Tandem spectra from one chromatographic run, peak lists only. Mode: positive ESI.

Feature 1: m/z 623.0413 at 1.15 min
331.9514	77
351.9600	119
393.9695	144
413.9767	112
455.9850	133
475.9974	81
477.9896	228
540.0056	999
540.9976	120
558.0157	273

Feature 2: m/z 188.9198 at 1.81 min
56.9634	121
72.9350	127
80.9446	88
84.9601	999
88.9517	64
102.9725	67
116.9322	132
118.9689	81
134.9435	120
152.9531	139

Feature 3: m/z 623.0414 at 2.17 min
351.9627	124
393.9699	165
413.9779	141
415.9736	128
455.9899	197
475.9954	198
477.9897	387
540.0061	999
541.0082	185
558.0150	283

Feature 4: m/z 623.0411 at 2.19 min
331.9532	110
393.9720	211
413.9747	141
415.9720	139
455.9902	132
475.9938	160
477.9908	398
540.0064	999
541.0095	207
558.0170	388

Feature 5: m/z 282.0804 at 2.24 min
182.0603	999
183.0638	155
194.0624	66
210.0549	450
210.0913	455
211.0555	61
211.0945	87
238.0860	749
239.0914	99
282.0796	89

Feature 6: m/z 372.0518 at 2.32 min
188.9176	56
232.0745	999
233.0796	202
260.0679	600
261.0700	71
291.9030	54

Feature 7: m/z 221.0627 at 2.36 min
80.0508	91
81.0573	54
107.0600	471
108.0683	999
170.0697	49
185.0820	449
186.0880	165

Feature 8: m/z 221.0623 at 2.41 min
79.0292	61
80.0496	108
81.0577	145
107.0607	481
108.0683	999
109.0714	51
170.0713	76
185.0825	524
186.0897	310

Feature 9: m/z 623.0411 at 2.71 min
393.9701	216
413.9755	141
415.9714	114
455.9894	177
475.9956	260
477.9908	308
540.0079	999
541.0079	120
558.0150	275
623.0325	956

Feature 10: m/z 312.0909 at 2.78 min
84.9605	56
154.0644	43
157.0687	41
182.0603	999
183.0646	199
210.0548	723
211.0595	120
235.0657	41
254.0476	322
255.0539	53

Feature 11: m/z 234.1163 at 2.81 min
84.9594	120
162.0925	175
163.1002	158
174.0907	217
175.0988	132
176.1077	999
182.0577	179
202.0846	159
204.1025	171
210.0932	148

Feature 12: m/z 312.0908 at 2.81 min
84.9589	49
182.0610	999
183.0630	146
210.0550	534
211.0621	84
254.0433	169

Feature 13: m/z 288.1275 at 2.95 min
182.0612	397
184.0774	230
210.0549	313
210.0904	201
212.1071	999
213.1105	78
214.0842	202
238.0867	804
239.0913	157
256.0951	211

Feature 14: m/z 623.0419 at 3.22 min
331.9541	100
351.9617	89
393.9726	177
413.9735	143
415.9726	89
455.9866	206
475.9917	194
477.9866	285
540.0065	999
558.0194	349

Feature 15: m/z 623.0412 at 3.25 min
331.9569	93
393.9720	218
413.9777	151
415.9738	131
455.9826	245
475.9931	143
477.9882	311
540.0052	999
541.0071	91
558.0148	354

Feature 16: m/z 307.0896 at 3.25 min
182.0606	297
210.0543	341
210.0906	243
238.0862	999
282.0750	157

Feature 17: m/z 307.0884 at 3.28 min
123.0795	42
182.0587	293
210.0556	293
210.0894	142
238.0858	999
239.0891	43
282.0749	100

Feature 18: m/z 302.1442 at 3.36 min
182.0589	218
183.0639	54
210.0559	292
210.0921	337
211.0593	84
211.0916	69
238.0861	999
239.0883	78
270.1120	149
271.1170	52

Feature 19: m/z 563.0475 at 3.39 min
108.0434	61
156.0112	189
271.0332	71
293.0137	999
294.0149	118
295.0090	103
308.9773	57
326.9915	76
345.0014	90
363.0119	114

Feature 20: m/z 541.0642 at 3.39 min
108.0444	147
156.0114	999
157.0144	76
271.0323	554
272.0366	75
273.0309	63

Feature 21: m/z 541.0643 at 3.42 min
108.0452	48
116.0260	52
156.0113	999
157.0125	122
158.0051	71
271.0335	604
461.3546	46

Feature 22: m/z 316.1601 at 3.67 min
84.9612	75
132.9262	81
182.0583	53
210.0526	195
210.0929	159
212.1074	263
238.0846	999
239.0896	126
256.1026	109
284.1273	173

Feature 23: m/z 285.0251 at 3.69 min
65.0388	137
80.0493	91
92.0494	805
93.0530	51
108.0443	999
109.0478	58
110.0594	53
130.0166	96
156.0113	231

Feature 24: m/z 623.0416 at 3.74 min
331.9501	103
393.9699	179
413.9783	103
415.9742	71
475.9965	181
477.9884	294
540.0060	755
541.0068	135
558.0173	314
623.0332	999

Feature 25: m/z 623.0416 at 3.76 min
331.9584	99
393.9728	231
413.9797	208
415.9740	143
455.9873	152
475.9947	149
477.9878	294
540.0063	999
541.0101	93
558.0207	340

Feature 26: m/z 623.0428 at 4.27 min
331.9552	82
393.9712	169
413.9740	105
415.9756	121
455.9884	257
475.9948	188
477.9904	394
540.0038	999
541.0080	81
558.0169	232

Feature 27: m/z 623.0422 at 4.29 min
393.9700	116
415.9708	82
455.9852	142
457.9798	67
475.9922	113
477.9911	212
540.0052	775
541.0110	114
558.0131	207
623.0336	999

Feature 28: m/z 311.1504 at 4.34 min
92.0496	327
108.0442	574
141.0534	93
154.0616	180
155.0692	77
156.0109	222
156.0767	999
157.0805	83
173.0590	123
245.1032	73

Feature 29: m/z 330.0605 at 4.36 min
108.0441	612
127.0485	171
156.0096	573
156.0775	749
214.0874	226
224.9393	181
245.1024	342
289.0626	206
311.0797	999
312.0844	245

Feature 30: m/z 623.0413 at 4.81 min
331.9547	97
393.9729	216
413.9788	103
415.9742	145
455.9871	187
475.9957	160
477.9873	298
540.0066	999
541.0121	107
558.0173	265

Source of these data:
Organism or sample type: Homo sapiens
MS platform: maXis
Preparation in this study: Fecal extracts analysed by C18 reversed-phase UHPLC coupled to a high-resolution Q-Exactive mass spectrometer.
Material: standard mix
Run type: standard
Study: IBD Severity Part 2 Human Samples
Keywords: Human, IBD, Fecal, Serum
Repository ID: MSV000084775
